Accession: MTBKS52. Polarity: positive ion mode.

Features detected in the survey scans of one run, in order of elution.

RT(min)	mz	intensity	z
1.51	123.006	1.5e1	-
1.51	426.011	1.5e1	-
1.51	187.019	1.3e1	-
1.51	405.985	4.9e1	-
1.51	141.963	3.0e1	-
1.51	452.992	2.1e1	-
1.51	143.954	1.2e1	-
1.52	449.972	7.2e1	-
1.52	450.981	5.0e1	-
1.52	247.134	1.6e1	-
1.52	431.950	1.3e1	-
1.53	454.976	1.4e1	-
1.54	157.013	6.4e1	-
1.54	222.062	5.4e1	-
1.54	175.021	3.1e1	-
1.54	193.035	1.6e1	-
1.54	447.981	1.4e1	-
1.55	157.016	6.2e1	-
1.55	394.988	3.3e1	-
1.55	104.105	2.5e1	-
1.55	391.983	2.3e1	-
1.55	189.120	1.6e1	-
1.56	147.028	3.5e1	-
1.56	291.960	2.8e1	-
1.56	127.036	1.4e1	-
1.56	111.009	6.3e1	-
1.56	440.987	5.4e1	-
1.56	201.954	3.6e1	-
1.56	442.969	1.5e1	-
1.57	215.016	4.7e1	-
1.57	335.949	3.2e1	-
1.57	287.974	2.3e1	-
1.58	348.073	1.9e1	-
1.58	113.962	1.3e1	-
1.62	158.964	3.9e1	-
1.62	123.043	3.5e1	-
1.64	113.967	2.2e1	-
1.64	145.936	1.2e1	-
1.65	130.048	4.7e1	-
1.65	277.028	2.7e1	-
1.68	141.960	4.8e1	-
1.68	211.966	1.7e1	-
1.69	228.969	4.1e1	-
1.69	129.018	2.5e1	-
1.69	544.144	2.0e1	-
1.70	139.007	2.9e1	-
1.73	117.933	1.4e1	-
1.73	104.107	1.4e1	-
1.75	170.079	2.4e1	-
1.76	169.012	1.3e1	-
1.77	170.083	2.6e1	-
1.77	127.041	1.6e1	-
1.78	124.049	5.1e1	-
1.78	147.042	2.3e1	-
1.79	121.065	4.4e1	-
1.80	696.082	2.8e1	-
1.81	514.122	7.6e1	-
1.81	158.963	5.1e1	-
1.81	338.098	1.4e1	-
1.81	143.962	1.2e1	-
1.82	229.155	5.4e1	-
1.84	128.951	2.9e1	-
1.84	343.991	2.1e1	-
1.84	114.973	1.2e1	-
1.86	229.152	5.9e1	-
1.88	166.059	6.4e1	-
1.88	205.117	2.5e1	-
1.89	166.061	6.7e1	-
1.89	409.092	2.5e1	-
1.89	524.214	1.8e1	-
1.89	124.046	1.3e1	-
1.89	290.977	4.4e1	-
1.89	538.122	2.7e1	-
1.89	213.983	2.7e1	-
1.89	290.141	2.0e1	-
1.89	307.969	1.4e1	-
1.89	361.004	1.4e1	-
1.89	171.991	1.4e1	-
1.90	219.137	3.3e1	-
1.92	113.967	4.1e1	-
1.93	170.042	6.0e1	-
1.93	229.155	4.7e1	-
1.93	233.149	3.8e1	-
1.93	169.011	3.4e1	-
1.93	189.125	3.0e1	-
1.93	142.047	2.4e1	-
1.94	143.956	1.3e1	-
1.94	169.014	3.9e1	-
1.97	133.107	6.9e1	-
1.97	260.157	5.3e1	-
1.97	121.066	2.0e1	-
2.00	241.161	4.1e1	-
2.00	130.969	4.3e1	-
2.02	233.149	4.9e1	-
2.02	141.962	4.4e1	-
2.03	116.074	2.8e1	-
2.05	133.106	7.4e1	-
2.08	117.935	1.2e1	-
2.09	136.070	1.9e1	-
2.09	114.972	1.8e1	-
2.10	111.019	1.1e1	-
2.11	130.969	3.7e1	-
2.12	158.963	6.7e1	-
2.12	184.061	4.9e1	-
2.12	128.955	3.4e1	-
2.13	334.163	6.0e1	-
2.13	171.029	3.0e1	-
2.14	158.007	1.2e1	-
2.16	348.066	1.3e1	-
2.16	145.936	1.6e1	-
2.17	123.044	2.0e1	-
2.17	145.052	1.4e1	-
2.17	338.075	1.2e1	-
2.18	128.950	3.8e1	-
2.20	568.134	4.4e1	-
2.22	141.958	4.2e1	-
2.22	114.971	1.6e1	-
2.26	112.957	1.2e1	-
2.26	137.061	1.2e1	-
2.27	275.113	2.6e1	-
2.27	151.100	1.8e1	-
2.27	358.208	1.4e1	-
2.27	203.140	6.8e1	-
2.27	128.952	4.4e1	-
2.27	491.214	1.6e1	-
2.31	109.027	1.5e1	-
2.32	189.122	4.2e1	-
2.33	186.957	2.1e1	-
2.33	286.145	1.7e1	-
2.34	114.075	1.3e1	-
2.37	141.958	4.1e1	-
2.37	314.181	2.0e1	-
2.38	215.141	2.3e1	-
2.39	217.156	6.7e1	-
2.44	220.006	5.4e1	-
2.44	121.086	5.3e1	-
2.44	294.078	5.1e1	-
2.44	103.075	4.3e1	-
2.46	112.961	1.3e1	-
2.47	111.017	1.6e1	-
2.50	141.962	3.8e1	-
2.50	186.954	2.4e1	1
2.50	114.970	2.0e1	-
2.55	107.048	2.5e1	-
2.55	131.049	7.5e1	1
2.55	103.055	4.2e1	-
2.57	452.174	2.6e1	-
2.58	195.122	1.2e1	-
2.60	338.102	3.0e1	-
2.61	145.934	1.8e1	-
2.64	141.961	3.8e1	-
2.64	215.138	1.3e1	-
2.66	203.143	5.3e1	-
2.66	369.999	4.7e1	-
2.66	155.036	3.1e1	-
2.66	195.125	2.6e1	-
2.66	120.085	2.0e1	-
2.66	112.953	1.1e1	-
2.66	132.105	1.1e1	-
2.67	186.956	2.3e1	-
2.71	233.151	1.8e1	-
2.71	202.108	3.5e1	-
2.72	201.127	1.7e1	-
2.74	113.965	6.3e1	-
2.75	281.153	2.4e1	-
2.77	111.021	2.5e1	-
2.77	158.083	1.5e1	-
2.78	260.162	5.2e1	-
2.78	141.958	3.7e1	-
2.79	274.180	1.8e1	-
2.80	516.239	1.8e1	-
2.82	114.969	1.7e1	-
2.82	141.962	4.3e1	-
2.85	159.031	2.5e1	-
2.88	189.121	4.2e1	-
2.88	281.098	3.3e1	-
2.88	111.018	1.8e1	-
2.88	115.964	1.1e1	-
2.90	141.958	4.4e1	-
2.91	113.964	5.1e1	-
2.91	360.214	2.8e1	-
2.92	186.954	2.7e1	-
2.92	110.020	1.2e1	-
2.93	363.157	2.8e1	-
2.93	135.102	3.3e1	-
3.00	112.009	1.9e1	-
3.01	141.960	3.8e1	-
3.04	128.951	4.8e1	-
3.04	186.960	2.7e1	-
3.04	298.099	5.8e1	-
3.07	111.016	1.5e1	-
3.08	186.956	2.2e1	-
3.08	112.961	1.3e1	-
3.09	114.973	1.4e1	-
3.09	231.176	5.2e1	-
3.11	113.965	6.1e1	-
3.12	229.158	6.5e1	-
3.12	111.020	1.4e1	-
3.13	234.022	7.2e1	-
3.13	136.107	1.2e1	-
3.16	130.970	5.2e1	-
3.17	130.967	5.4e1	-
3.17	158.003	1.5e1	-
3.20	192.063	2.8e1	-
3.20	145.932	1.5e1	-
3.20	190.080	2.6e1	-
3.23	406.135	6.2e1	-
3.24	112.960	1.4e1	-
3.26	130.966	4.4e1	-
3.26	111.988	1.7e1	-
3.28	145.929	1.4e1	-
3.30	359.229	6.3e1	-
3.30	727.197	1.5e1	-
3.31	114.970	1.5e1	-
3.31	205.089	1.7e1	-
3.31	112.960	1.4e1	-
3.34	111.017	2.1e1	-
3.35	261.145	4.7e1	-
3.36	604.193	1.7e1	-
3.36	112.016	1.1e1	-
3.37	145.087	2.2e1	-
3.40	599.168	2.8e1	-
3.40	551.920	2.2e1	-
3.43	114.974	1.1e1	-
3.47	128.952	5.0e1	-
3.48	787.225	6.5e1	-
3.49	583.156	1.8e1	-
3.50	158.005	1.2e1	-
3.52	111.020	2.9e1	-
3.53	436.178	4.3e1	-
3.54	141.957	3.6e1	-
3.54	594.797	1.5e1	-
3.54	111.983	1.5e1	-
3.55	186.957	3.7e1	-
3.56	347.134	7.4e1	-
3.56	117.091	3.3e1	-
3.56	127.074	2.9e1	-
3.60	436.173	5.8e1	-
3.60	635.076	4.0e1	-
3.60	634.556	1.8e1	-
3.61	680.059	3.6e1	-
3.61	564.130	3.0e1	-
3.61	595.135	1.9e1	-
3.62	427.149	2.7e1	-
3.63	145.931	1.6e1	-
3.64	141.961	3.9e1	-
3.67	467.118	5.4e1	-
3.69	147.044	2.8e1	-
3.69	115.965	1.4e1	-
3.70	112.960	1.2e1	-
3.70	111.019	3.1e1	-
3.72	141.963	4.1e1	-
3.74	407.166	1.4e1	-
3.75	111.984	1.5e1	-
3.78	743.207	4.5e1	-
3.78	452.164	3.9e1	-
3.80	724.065	1.8e1	-
3.81	680.068	5.0e1	-
3.81	607.609	3.7e1	-
3.81	675.089	2.5e1	-
3.81	406.164	6.5e1	-
3.81	1215.210	5.5e1	-
3.81	681.058	3.4e1	-
3.81	608.595	3.1e1	-
3.82	338.549	2.6e1	-
3.82	125.061	1.2e1	-
3.86	635.074	7.1e1	-
3.86	406.169	6.6e1	-
3.86	608.104	5.9e1	1
3.86	318.034	2.7e1	-
3.86	1214.208	5.0e1	-
3.86	636.068	2.8e1	-
3.87	1146.304	4.6e1	-
3.87	600.111	3.7e1	-
3.88	1184.251	1.4e1	-
3.88	110.016	1.2e1	-
3.89	601.102	1.9e1	-
3.90	445.114	1.6e1	-
3.92	177.061	1.6e1	-
3.92	385.127	4.9e1	-
3.93	615.158	6.2e1	-
3.93	627.161	5.7e1	-
3.93	1276.228	4.5e1	-
3.93	447.085	3.9e1	-
3.93	649.107	3.8e1	-
3.93	663.057	2.2e1	-
3.93	659.142	1.6e1	-
3.93	681.123	1.2e1	-
3.94	447.096	3.7e1	-
3.94	634.140	3.5e1	-
3.94	333.042	2.9e1	-
3.97	757.207	6.5e1	1
3.97	757.219	7.1e1	1
4.00	596.178	7.7e1	-
4.01	111.019	2.9e1	-
4.01	112.017	1.4e1	-
4.02	112.963	1.2e1	-
4.03	209.154	7.3e1	-
4.04	130.967	5.7e1	-
4.04	141.959	3.8e1	-
4.04	653.312	3.4e1	-
4.07	665.092	2.7e1	-
4.08	664.082	2.7e1	-
4.08	956.130	1.6e1	-
4.12	612.157	4.5e1	-
4.12	151.037	3.9e1	-
4.12	186.961	2.4e1	-
4.12	465.103	1.8e1	-
4.15	773.200	3.7e1	-
4.15	141.053	2.5e1	-
4.15	570.227	1.3e1	-
4.15	642.259	1.2e1	-
4.16	664.070	5.4e1	-
4.16	610.258	4.9e1	-
4.16	310.046	2.3e1	-
4.16	584.118	1.6e1	-
4.17	1182.218	7.5e1	1
4.17	592.116	5.2e1	-
4.17	1694.450	2.6e1	-
4.17	565.409	2.0e1	-
4.17	114.972	1.4e1	-
4.18	593.124	4.0e1	-
4.19	141.958	2.7e1	-
4.19	563.212	2.0e1	-
4.21	177.050	1.5e1	-
4.22	186.956	2.8e1	-
4.22	110.016	1.2e1	-
4.25	100.510	1.2e1	-
4.26	362.102	2.5e1	-
4.28	598.360	3.4e1	-
4.28	339.068	2.2e1	-
4.29	595.396	2.5e1	-
4.30	1211.299	5.1e1	-
4.30	650.095	5.0e1	-
4.30	651.093	4.5e1	-
4.30	325.041	2.1e1	-
4.30	646.086	1.8e1	-
4.30	112.020	1.3e1	-
4.30	529.044	3.9e1	-
4.32	141.960	3.4e1	-
4.34	593.160	2.7e1	-
4.35	154.992	1.1e1	-
4.36	114.971	1.3e1	-
4.39	395.097	5.5e1	-
4.39	105.035	5.5e1	-
4.39	756.197	3.2e1	-
4.39	406.058	2.4e1	-
4.39	612.158	1.4e1	-
4.40	755.182	2.9e1	-
4.41	771.200	3.3e1	-
4.41	820.221	3.4e1	-
4.41	809.189	3.0e1	-
4.42	464.131	5.7e1	-
4.42	841.118	4.7e1	-
4.42	1304.254	4.2e1	-
4.42	801.190	4.0e1	-
4.42	1464.299	3.5e1	-
4.42	1272.305	2.8e1	-
4.42	651.624	2.4e1	-
4.43	819.200	6.2e1	-
4.43	628.756	5.1e1	-
4.43	724.097	1.2e1	-
4.44	786.189	3.6e1	-
4.48	579.174	4.7e1	-
4.49	496.218	4.6e1	-
4.49	611.159	4.0e1	-
4.49	577.165	2.5e1	-
4.50	112.012	2.0e1	-
4.50	127.040	1.4e1	-
4.51	374.233	2.6e1	-
4.51	157.998	1.3e1	-
4.52	801.214	6.2e1	-
4.52	536.222	3.3e1	-
4.52	514.900	1.8e1	-
4.52	182.964	1.4e1	-
4.53	653.140	5.7e1	-
4.53	332.223	4.2e1	-
4.57	112.018	1.8e1	-
4.58	757.207	6.2e1	-
4.59	787.206	7.3e1	-
4.59	171.995	1.1e1	-
4.63	186.958	3.7e1	-
4.63	163.131	2.6e1	-
4.63	370.241	1.8e1	-
4.63	100.508	1.4e1	-
4.64	559.163	2.8e1	-
4.64	626.168	1.2e1	-
4.65	193.085	3.4e1	-
4.65	111.985	1.8e1	-
4.67	169.983	1.3e1	-
4.68	561.152	1.2e1	-
4.68	595.165	6.5e1	-
4.68	148.051	2.3e1	-
4.69	280.055	1.9e1	-
4.72	158.003	1.4e1	-
4.74	557.163	3.2e1	-
4.74	154.993	1.1e1	-
4.74	128.953	5.3e1	-
4.74	141.959	4.4e1	-
4.74	451.114	1.7e1	-
